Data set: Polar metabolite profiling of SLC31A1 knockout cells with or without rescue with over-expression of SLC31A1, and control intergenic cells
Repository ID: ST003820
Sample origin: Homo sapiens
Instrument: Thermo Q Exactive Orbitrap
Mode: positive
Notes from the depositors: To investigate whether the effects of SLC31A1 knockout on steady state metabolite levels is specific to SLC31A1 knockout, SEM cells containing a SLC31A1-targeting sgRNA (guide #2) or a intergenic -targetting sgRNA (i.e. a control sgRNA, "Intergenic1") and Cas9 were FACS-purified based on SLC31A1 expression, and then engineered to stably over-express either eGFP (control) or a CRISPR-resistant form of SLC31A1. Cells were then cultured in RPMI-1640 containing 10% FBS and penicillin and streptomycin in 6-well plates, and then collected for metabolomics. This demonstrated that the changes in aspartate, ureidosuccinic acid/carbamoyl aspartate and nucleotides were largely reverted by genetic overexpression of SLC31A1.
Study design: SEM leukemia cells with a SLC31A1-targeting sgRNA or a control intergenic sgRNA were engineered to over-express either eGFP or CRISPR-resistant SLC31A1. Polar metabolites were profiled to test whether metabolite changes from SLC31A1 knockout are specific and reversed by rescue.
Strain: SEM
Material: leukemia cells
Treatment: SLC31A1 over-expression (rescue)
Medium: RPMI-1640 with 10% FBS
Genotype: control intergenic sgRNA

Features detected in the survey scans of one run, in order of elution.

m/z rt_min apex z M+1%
214.082 12.16 3.7e5 - -
167.129 12.16 3.5e5 - -
547.973 12.19 2.5e6 1 23
506.946 12.19 1.7e6 1 24
123.040 12.19 1.5e6 1 11
263.088 12.19 1.0e6 - -
164.067 12.19 1.0e6 - -
523.973 12.19 9.5e5 1 28
506.960 12.19 8.6e5 - -
524.956 12.19 4.4e5 - -
249.072 12.19 4.1e5 - -
245.077 12.19 3.9e5 - -
444.032 12.21 9.5e5 - -
709.936 12.21 8.2e5 - -
710.079 12.21 7.1e5 - -
709.793 12.21 7.0e5 - -
202.217 12.21 6.5e5 - -
828.258 12.21 5.7e5 - -
828.091 12.21 5.3e5 - -
710.366 12.21 3.8e5 - -
103.087 12.24 3.6e6 - -
126.103 12.24 3.5e6 1 6
128.118 12.24 2.4e6 - -
99.092 12.24 6.7e5 - -
169.145 12.24 3.2e5 - -
140.118 12.27 3.3e5 - -
262.051 12.32 3.7e6 - -
113.071 12.32 3.7e6 - -
114.066 12.32 3.4e6 - -
333.086 12.32 3.4e6 - -
151.098 12.32 3.4e6 - -
508.004 12.32 3.3e6 - -
190.107 12.32 3.3e6 1 9
123.066 12.32 3.3e6 - -
170.092 12.32 3.2e6 - -
126.066 12.32 3.2e6 - -
133.061 12.32 3.1e6 - -
84.044 12.32 2.9e6 - -
169.108 12.32 2.9e6 - -
128.082 12.32 2.8e6 - -
132.066 12.32 2.8e6 - -
129.066 12.32 2.6e6 - -
295.050 12.32 2.5e6 - -
206.055 12.32 2.5e6 - -
131.082 12.32 2.5e6 - -
142.061 12.32 2.4e6 - -
171.076 12.32 2.3e6 - -
116.082 12.32 2.3e6 - -
141.077 12.32 2.3e6 - -
179.093 12.32 2.3e6 - -
152.082 12.32 2.2e6 - -
193.108 12.32 2.2e6 - -
136.087 12.32 2.2e6 - -
127.087 12.32 2.2e6 - -
102.055 12.32 2.2e6 - -
194.104 12.32 2.2e6 - -
309.065 12.32 2.1e6 - -
274.103 12.32 2.1e6 - -
155.081 12.32 2.1e6 - -
167.093 12.32 2.0e6 - -
185.092 12.32 2.0e6 - -
131.118 12.32 1.9e6 - -
166.071 12.32 1.9e6 - -
141.066 12.32 1.9e6 - -
125.071 12.32 1.9e6 - -
166.097 12.32 1.9e6 - -
168.113 12.32 1.9e6 - -
144.982 12.32 1.9e6 - -
115.087 12.32 1.8e6 - -
139.098 12.32 1.8e6 - -
132.077 12.32 1.8e6 - -
143.081 12.32 1.8e6 - -
163.098 12.32 1.8e6 - -
231.098 12.32 1.7e6 - -
116.071 12.32 1.7e6 - -
181.108 12.32 1.7e6 - -
111.055 12.32 1.7e6 - -
99.055 12.32 1.7e6 - -
189.087 12.32 1.6e6 - -
142.098 12.32 1.6e6 - -
209.103 12.32 1.6e6 - -
195.088 12.32 1.6e6 - -
197.103 12.32 1.6e6 - -
139.123 12.32 1.6e6 - -
182.093 12.32 1.6e6 - -
75.055 12.32 1.5e6 - -
168.077 12.32 1.5e6 - -
153.077 12.32 1.5e6 - -
183.088 12.32 1.5e6 - -
208.119 12.32 1.5e6 - -
145.097 12.32 1.4e6 - -
125.082 12.32 1.4e6 - -
89.071 12.32 1.4e6 - -
228.098 12.32 1.4e6 - -
100.051 12.32 1.4e6 - -
144.113 12.32 1.4e6 - -
165.077 12.32 1.4e6 - -
168.069 12.32 1.3e6 - -
138.103 12.32 1.3e6 - -
158.092 12.32 1.3e6 - -
157.097 12.32 1.3e6 - -
113.082 12.32 1.3e6 - -
220.119 12.32 1.2e6 - -
165.088 12.32 1.2e6 - -
127.050 12.32 1.2e6 - -
294.054 12.32 1.2e6 - -
159.076 12.32 1.2e6 - -
529.971 12.32 1.2e6 - -
200.103 12.32 1.2e6 - -
191.093 12.32 1.2e6 - -
234.077 12.32 1.2e6 - -
165.113 12.32 1.2e6 - -
194.085 12.32 1.1e6 - -
150.103 12.32 1.1e6 - -
201.087 12.32 1.1e6 - -
207.124 12.32 1.1e6 - -
144.077 12.32 1.1e6 - -
211.119 12.32 1.1e6 - -
185.103 12.32 1.1e6 - -
198.087 12.32 1.0e6 - -
95.060 12.32 1.0e6 - -
206.104 12.32 1.0e6 - -
120.102 12.32 1.0e6 - -
203.103 12.32 1.0e6 - -
204.087 12.32 9.8e5 - -
183.124 12.32 9.7e5 - -
173.092 12.32 9.7e5 - -
164.082 12.32 9.7e5 - -
571.000 12.32 9.6e5 - -
169.097 12.32 9.6e5 - -
172.108 12.32 9.6e5 - -
186.087 12.32 9.6e5 - -
139.087 12.32 9.4e5 - -
175.098 12.32 9.3e5 - -
86.060 12.32 9.3e5 - -
205.108 12.32 9.3e5 - -
227.114 12.32 9.3e5 - -
223.119 12.32 9.2e5 - -
99.066 12.32 9.2e5 - -
177.077 12.32 9.2e5 - -
213.087 12.32 9.1e5 - -
114.103 12.32 9.1e5 - -
270.054 12.32 9.0e5 - -
156.113 12.32 8.9e5 - -
195.124 12.32 8.8e5 - -
153.113 12.32 8.8e5 - -
196.108 12.32 8.5e5 - -
146.092 12.32 8.4e5 - -
84.056 12.32 8.3e5 - -
232.119 12.32 8.3e5 - -
176.093 12.32 8.3e5 - -
125.000 12.32 8.3e5 - -
202.109 12.32 8.2e5 - -
180.088 12.32 8.2e5 - -
164.093 12.32 8.1e5 - -
239.114 12.32 8.0e5 - -
178.109 12.32 8.0e5 - -
194.092 12.32 7.9e5 - -
232.093 12.32 7.7e5 - -
248.114 12.32 7.7e5 - -
175.071 12.32 7.7e5 - -
225.098 12.32 7.6e5 - -
214.082 12.32 7.6e5 - -
227.103 12.32 7.6e5 - -
177.113 12.32 7.5e5 - -
224.114 12.32 7.5e5 - -
218.104 12.32 7.5e5 - -
236.114 12.32 7.5e5 - -
210.099 12.32 7.5e5 - -
160.072 12.32 7.4e5 - -
169.072 12.32 7.4e5 - -
178.098 12.32 7.4e5 - -
221.103 12.32 7.4e5 - -
188.103 12.32 7.4e5 - -
174.087 12.32 7.3e5 - -
127.061 12.32 7.2e5 - -
207.088 12.32 7.1e5 - -
146.154 12.32 7.0e5 - -
170.129 12.32 7.0e5 - -
210.087 12.32 6.9e5 - -
310.049 12.32 6.9e5 - -
124.051 12.32 6.9e5 - -
157.061 12.32 6.9e5 - -
103.050 12.32 6.7e5 - -
115.050 12.32 6.7e5 - -
199.083 12.32 6.7e5 - -
106.050 12.32 6.6e5 - -
181.072 12.32 6.5e5 - -
172.072 12.32 6.3e5 - -
182.104 12.32 6.3e5 - -
157.072 12.32 6.2e5 - -
90.091 12.32 6.2e5 - -
204.124 12.32 6.1e5 - -
105.066 12.32 6.0e5 - -
183.077 12.32 6.0e5 - -
173.103 12.32 6.0e5 - -
90.055 12.32 6.0e5 - -
192.124 12.32 5.9e5 - -
192.088 12.32 5.9e5 - -
233.114 12.32 5.9e5 - -
